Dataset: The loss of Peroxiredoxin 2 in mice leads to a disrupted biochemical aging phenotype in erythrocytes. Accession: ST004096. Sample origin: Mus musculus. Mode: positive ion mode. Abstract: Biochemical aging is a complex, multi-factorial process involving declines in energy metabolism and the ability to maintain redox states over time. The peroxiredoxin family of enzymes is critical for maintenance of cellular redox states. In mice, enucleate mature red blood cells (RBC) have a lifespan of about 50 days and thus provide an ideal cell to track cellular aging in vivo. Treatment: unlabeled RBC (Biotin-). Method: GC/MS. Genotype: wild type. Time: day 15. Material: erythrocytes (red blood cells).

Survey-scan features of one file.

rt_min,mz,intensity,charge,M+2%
5.64,192.1,8.0e5,-,-
5.64,151.1,7.1e5,-,-
5.64,75.0,4.4e5,-,-
5.64,147.1,3.6e6,1,8
5.64,174.1,7.8e5,1,13
5.64,103.1,6.9e5,1,-
5.64,72.0,6.3e5,-,-
5.70,100.1,4.3e5,1,-
5.80,211.1,8.4e5,1,8
5.82,174.2,3.6e6,1,5
5.82,73.0,2.6e6,1,16
5.82,173.4,6.2e5,-,-
5.82,253.2,3.9e5,1,-
5.83,72.3,3.6e5,-,-
5.97,98.2,6.0e5,-,-
5.99,147.1,2.5e6,1,7
5.99,189.1,1.1e6,1,14
5.99,171.1,5.3e5,1,13
5.99,146.0,4.3e5,-,-
6.13,100.2,9.9e5,1,-
6.14,170.2,5.2e5,1,13
6.19,295.1,1.3e6,-,-
6.19,189.2,7.0e5,-,-
6.19,311.5,4.2e5,-,-
6.19,163.1,3.9e5,-,-
6.19,224.1,3.7e5,-,-
6.20,299.1,1.5e8,1,12
6.20,73.0,5.1e7,1,6
6.20,314.1,1.8e7,1,12
6.20,297.8,1.1e7,-,-
6.20,133.0,1.0e7,1,-
6.20,283.1,8.8e6,1,15
6.20,207.1,7.8e6,1,20
6.20,211.0,7.2e6,1,8
6.20,193.1,5.7e6,1,25
6.20,296.9,5.6e6,-,-
6.20,147.0,5.5e6,1,11
6.20,191.1,4.8e6,-,-
6.20,225.1,3.6e6,1,29
6.20,91.1,3.6e6,-,-
